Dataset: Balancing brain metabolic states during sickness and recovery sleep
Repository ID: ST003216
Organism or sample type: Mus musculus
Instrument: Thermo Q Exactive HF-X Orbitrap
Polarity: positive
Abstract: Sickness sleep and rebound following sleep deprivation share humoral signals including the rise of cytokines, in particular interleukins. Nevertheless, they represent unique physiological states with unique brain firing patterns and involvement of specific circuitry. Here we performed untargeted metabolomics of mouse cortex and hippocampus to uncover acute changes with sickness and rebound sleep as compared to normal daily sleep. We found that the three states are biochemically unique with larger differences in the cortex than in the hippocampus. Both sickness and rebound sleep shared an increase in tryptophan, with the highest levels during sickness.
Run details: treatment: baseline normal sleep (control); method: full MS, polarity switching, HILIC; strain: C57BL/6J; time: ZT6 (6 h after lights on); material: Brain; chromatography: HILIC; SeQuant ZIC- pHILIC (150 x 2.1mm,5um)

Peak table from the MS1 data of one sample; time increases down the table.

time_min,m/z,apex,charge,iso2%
15.17,236.938,3.9e5,-,-
15.17,119.085,3.7e5,-,-
15.17,134.117,1.2e5,-,-
15.19,176.967,9.2e5,-,-
15.19,212.089,4.6e5,-,-
15.19,193.993,3.3e5,-,-
15.19,352.951,2.2e5,-,-
15.19,742.818,1.5e5,-,-
15.21,122.081,2.5e6,-,-
15.26,212.121,2.5e5,-,-
15.28,352.924,5.2e5,-,-
15.28,212.090,4.8e5,-,-
15.28,271.975,2.4e5,-,-
15.28,194.021,1.6e5,-,-
15.28,902.795,1.2e5,-,-
15.30,98.984,1.4e6,-,-
15.30,176.967,8.5e5,-,-
15.30,176.952,8.0e5,-,-
15.30,193.976,2.6e5,-,-
15.30,215.094,1.9e5,-,-
15.32,210.061,1.2e5,-,-
15.36,728.822,2.2e5,-,-
15.36,95.997,2.0e5,-,-
15.36,141.127,1.4e5,-,-
15.37,135.101,3.0e6,-,-
15.37,352.924,5.8e5,-,-
15.37,352.956,1.6e5,-,-
15.37,133.086,1.2e5,-,-
15.39,280.034,1.5e5,-,-
15.41,411.917,4.1e5,-,-
15.41,167.143,1.4e5,-,-
15.43,122.081,2.8e6,-,-
15.43,176.951,4.3e5,-,-
15.43,176.092,1.4e5,-,-
15.45,98.984,1.5e6,-,-
15.45,124.087,1.3e6,-,-
15.49,352.948,4.7e5,-,-
15.49,212.070,3.2e5,-,-
15.49,181.086,1.2e5,-,-
15.51,254.948,4.8e5,-,-
15.51,726.831,2.7e5,-,-
15.51,95.996,1.9e5,-,-
15.51,377.947,1.9e5,-,-
15.53,566.854,1.4e5,-,-
15.54,124.087,1.2e6,-,-
15.54,176.990,6.7e5,-,-
15.56,360.920,2.4e5,-,-
15.58,176.984,2.2e5,-,-
15.58,352.951,1.8e5,-,-
15.60,176.989,4.8e5,-,-
15.60,95.996,1.9e5,-,-
15.60,393.907,1.9e5,-,-
15.64,214.927,4.6e5,-,-
15.66,212.071,3.1e5,-,-
15.66,352.883,2.7e5,-,-
15.68,176.967,8.0e5,-,-
15.68,212.090,5.6e5,-,-
15.68,193.976,2.5e5,-,-
15.71,124.097,2.5e6,-,-
15.71,352.948,3.5e5,-,-
15.73,212.120,3.3e5,-,-
15.73,95.997,1.9e5,-,-
15.73,212.103,1.9e5,-,-
15.73,926.754,1.6e5,-,-
15.73,129.066,1.2e5,-,-
15.75,176.976,7.4e5,-,-
15.75,176.967,7.0e5,-,-
15.75,750.788,2.5e5,-,-
15.75,217.082,2.0e5,-,-
15.77,726.845,1.8e6,1,6
15.77,902.809,6.5e5,-,-
15.77,574.826,5.2e5,-,-
15.77,194.003,3.0e5,-,-
15.77,396.886,1.8e5,-,-
15.79,176.977,3.3e5,-,-
15.79,104.107,1.8e5,-,-
15.79,574.839,1.7e5,-,-
15.79,382.902,1.4e5,-,-
15.79,558.866,1.3e5,-,-
15.81,132.102,2.2e6,-,-
15.81,748.826,1.5e6,-,-
15.81,924.790,4.8e5,-,-
15.81,276.930,2.7e5,-,-
15.81,416.873,2.5e5,-,-
15.81,596.808,2.4e5,-,-
15.83,770.808,1.2e6,-,-
15.83,946.772,5.6e5,-,-
15.83,239.980,2.4e5,-,-
15.83,438.854,2.2e5,-,-
15.83,398.874,1.8e5,-,-
15.83,772.771,1.7e5,-,-
15.83,410.040,1.3e5,-,-
15.84,594.844,2.7e6,-,-
15.84,792.790,9.2e5,-,-
15.84,968.753,2.9e5,-,-
15.84,298.912,1.5e5,-,-
15.84,420.856,1.3e5,-,-
15.86,122.081,2.9e6,-,-
15.86,616.826,2.0e6,-,-
15.86,261.961,7.7e5,-,-
15.86,814.772,7.4e5,-,-
15.86,202.924,3.9e5,-,-
15.88,638.808,1.8e6,-,-
15.88,836.753,6.5e5,-,-
15.88,858.735,6.4e5,-,-
15.88,198.957,2.9e5,-,-
15.88,261.121,2.3e5,-,-
15.88,198.948,1.5e5,-,-
15.90,660.790,1.5e6,-,-
15.90,682.772,1.4e6,-,-
15.90,704.754,6.0e5,-,-
15.90,880.717,5.0e5,-,-
15.90,902.699,4.0e5,-,-
15.90,803.726,2.3e5,-,-
15.90,792.736,2.2e5,-,-
15.90,693.763,2.1e5,-,-
15.90,924.681,1.8e5,-,-
15.90,715.744,1.7e5,-,-
15.90,814.717,1.6e5,-,-
15.92,484.826,1.5e6,-,-
15.92,546.827,9.9e5,-,-
15.92,568.809,6.0e5,-,-
15.92,766.754,5.6e5,-,-
15.92,788.736,3.0e5,-,-
15.92,726.735,2.9e5,-,-
15.92,810.718,2.1e5,-,-
15.92,748.717,2.1e5,-,-
15.92,872.719,2.0e5,-,-
15.92,689.762,1.8e5,-,-
15.92,198.949,1.6e5,-,-
15.92,224.906,1.4e5,-,-
15.92,164.164,1.3e5,-,-
15.94,612.773,4.0e5,-,-
15.94,674.773,3.5e5,-,-
15.94,758.755,3.5e5,-,-
15.94,326.899,3.4e5,-,-
15.94,282.909,3.2e5,-,-
15.94,714.791,3.1e5,-,-
15.94,842.737,2.5e5,-,-
15.94,126.055,2.4e5,-,-
15.94,798.773,2.4e5,-,-
15.94,678.773,2.0e5,-,-
15.94,550.772,1.9e5,-,-
15.94,663.782,1.7e5,-,-
15.94,699.800,1.5e5,-,-
15.94,832.700,1.4e5,-,-
15.94,705.773,1.3e5,-,-
15.96,820.756,2.5e5,-,-
15.96,283.943,2.4e5,-,-
15.96,524.819,2.1e5,-,-
15.96,584.818,1.7e5,-,-
15.96,626.809,1.6e5,-,-
15.96,606.800,1.5e5,-,-
15.96,802.719,1.5e5,-,-
15.96,617.791,1.2e5,-,-
15.98,348.881,7.7e5,-,-
15.98,696.755,5.0e5,-,-
15.98,526.883,4.4e5,-,-
15.98,582.791,4.0e5,-,-
15.98,472.828,2.5e5,-,-
15.98,780.737,2.3e5,-,-
15.98,212.033,2.1e5,-,-
15.98,653.809,1.9e5,-,-
15.98,658.828,1.8e5,-,-
15.98,676.811,1.7e5,-,-
15.98,507.827,1.5e5,-,-
15.98,748.783,1.3e5,-,-
15.99,392.845,2.1e6,-,-
15.99,486.838,9.0e5,-,-
15.99,494.864,7.0e5,-,-
15.99,274.936,6.9e5,-,-
15.99,560.809,5.8e5,-,-
15.99,208.938,5.5e5,-,-
15.99,358.918,5.0e5,-,-
15.99,516.845,4.8e5,-,-
15.99,454.845,4.5e5,-,-
15.99,476.827,4.3e5,-,-
15.99,432.863,3.5e5,-,-
15.99,662.828,3.2e5,-,-
15.99,252.928,3.1e5,-,-
15.99,852.774,3.1e5,-,-
15.99,688.755,3.0e5,-,-
15.99,790.774,2.4e5,-,-
15.99,605.846,2.3e5,-,-
15.99,716.829,2.1e5,-,-
15.99,203.223,1.8e5,-,-
15.99,779.783,1.7e5,-,-
15.99,695.800,1.6e5,-,-
15.99,558.836,1.6e5,-,-
15.99,580.818,1.6e5,-,-
15.99,611.819,1.5e5,-,-
15.99,711.810,1.5e5,-,-
15.99,569.827,1.5e5,-,-
15.99,679.791,1.5e5,-,-
15.99,752.782,1.3e5,-,-
16.01,340.882,3.2e6,1,-
16.01,234.077,2.5e6,1,5
16.01,380.874,2.0e6,-,-
16.01,446.846,1.6e6,-,-
16.01,432.837,1.3e6,-,-
